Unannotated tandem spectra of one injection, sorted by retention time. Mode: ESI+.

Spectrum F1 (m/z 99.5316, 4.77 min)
large [above 10% of base peak]: 79.019	80.993	87.003	88.022	91.023	97.029.

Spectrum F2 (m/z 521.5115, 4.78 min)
large [above 10% of base peak]: 117.091	129.091	131.105	173.011	184.126	234.942	271.933	301.904	377.885	378.967	386.478	395.482	442.478	442.817	451.502	453.949	483.313	498.494	505.059	507.498	508.005	519.937. small [below 10%]: 95.009	263.950	292.899	317.950	319.927	324.926	341.942	357.033	366.878	407.804	449.244	495.948	498.575	516.497.

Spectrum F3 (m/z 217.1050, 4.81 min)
large [above 10% of base peak]: 147.986	173.933	174.970	181.992	185.935	193.933	194.989	199.953	200.946	201.969	217.104.

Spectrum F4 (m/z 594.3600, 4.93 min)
large [above 10% of base peak]: 117.090	147.101	591.335	594.355. small [below 10%]: 90.064	103.071	133.085	133.103	144.078	160.090	161.137	177.114	224.136	229.090	249.169	270.018	275.188	311.210	347.206	360.157	362.671	378.161	381.853	396.173	416.483	422.361	423.770	438.203	477.283	509.157	520.100	543.135	547.802	591.903	592.524	592.677.

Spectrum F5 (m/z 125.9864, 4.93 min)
large [above 10% of base peak]: 84.958	108.986.

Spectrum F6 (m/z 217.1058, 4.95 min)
large [above 10% of base peak]: 212.947	217.104. small [below 10%]: 150.973	159.922	173.966	175.969	190.963	197.997	198.957	199.998.

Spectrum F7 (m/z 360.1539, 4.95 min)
large [above 10% of base peak]: 187.883	191.127	192.093	220.923	240.232	255.268	260.904	262.927	263.135	268.908	271.929	278.867	281.928	284.851	292.897	314.385	321.846	328.877	329.890	330.900	332.889	337.396	340.903	342.216	349.250	357.879	360.150. small [below 10%]: 303.893.

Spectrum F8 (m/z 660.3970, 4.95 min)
large [above 10% of base peak]: 105.071	138.128	151.085	280.085	332.849	337.677	339.337	364.291	380.845	381.834	384.311	398.856	409.957	413.123	429.365	445.251	468.319	482.304	506.814	562.780	578.434	619.196	660.394. small [below 10%]: 249.108	341.872	409.211	412.266	465.264	513.275	531.294	554.813	555.049	598.932	618.347	624.699	657.922.

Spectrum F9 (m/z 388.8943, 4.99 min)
large [above 10% of base peak]: 202.101	205.081	247.082	248.933	256.884	266.946	283.895	285.191	296.848	300.905	304.953	305.838	310.913	314.856	316.868	328.924	332.859	334.863	335.864	336.888	336.915	339.408	350.863	352.869	354.895	368.876	369.870	370.880	371.885	372.891	372.921	380.186	380.672	386.886	387.204	388.895.

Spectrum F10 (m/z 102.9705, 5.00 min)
large [above 10% of base peak]: 79.017	84.960	88.022	97.027. small [below 10%]: 102.971.

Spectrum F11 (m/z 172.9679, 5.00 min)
large [above 10% of base peak]: 96.996	103.074	115.971	124.971	132.046	133.979	136.974	154.992	156.973	161.959.

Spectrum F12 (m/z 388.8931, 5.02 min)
large [above 10% of base peak]: 83.086	253.931	256.884	274.894	291.871	297.099	297.899	302.903	307.341	310.952	316.857	318.870	325.180	327.883	328.396	330.912	334.124	344.869	350.882	352.878	354.853	357.213	359.851	362.377	368.882	368.978	369.873	370.368	370.880	371.881	372.886	373.258	386.721	386.894	387.238	388.894.

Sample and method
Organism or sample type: Homo sapiens
Acquired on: maXis
Method: C18 reverse phase, ESI positive, maXis
Material: facial skin swab
Extract: ethanol-water 1:1
Clinical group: healthy
Data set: Shiseido skin samples
Tags: skin, beauty products
MassIVE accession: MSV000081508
